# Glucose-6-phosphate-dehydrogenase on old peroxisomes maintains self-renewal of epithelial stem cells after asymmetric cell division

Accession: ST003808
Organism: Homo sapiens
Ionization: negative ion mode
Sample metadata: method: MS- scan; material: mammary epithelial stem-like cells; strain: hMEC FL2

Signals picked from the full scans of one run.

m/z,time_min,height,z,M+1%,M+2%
455.100,0.61,2.1e4,1,32,-
523.100,0.70,2.7e3,-,-,-
455.100,1.17,1.7e3,-,-,-
641.400,2.71,1.1e3,-,-,-
486.200,3.50,8.5e2,-,-,-
586.800,6.82,4.1e2,-,-,-
773.400,10.28,1.4e3,-,-,-
859.700,17.06,4.4e3,-,-,-
860.700,18.23,5.4e2,-,-,-
520.900,20.05,6.9e2,-,-,-
586.900,20.52,2.8e2,-,-,-
520.800,21.22,3.2e2,-,-,-
442.900,21.36,1.8e2,-,-,-
451.100,21.64,3.3e2,-,-,-
520.900,21.73,2.1e3,-,-,-
520.800,22.15,1.3e3,-,-,-
442.800,22.90,5.8e2,-,-,-
452.900,23.36,6.3e2,-,-,-
402.000,23.69,7.3e2,-,-,-
401.900,23.97,6.3e2,-,-,-
442.900,24.11,5.3e2,-,-,-
656.800,24.39,3.7e2,-,-,-
452.900,24.77,8.4e2,-,-,-
442.800,25.05,6.1e2,-,-,-
452.900,25.93,7.0e2,-,-,-
520.900,26.03,9.2e2,-,-,-
536.800,26.08,5.4e2,-,-,-
402.000,26.45,6.6e2,-,-,-
411.900,26.78,5.4e2,-,-,-
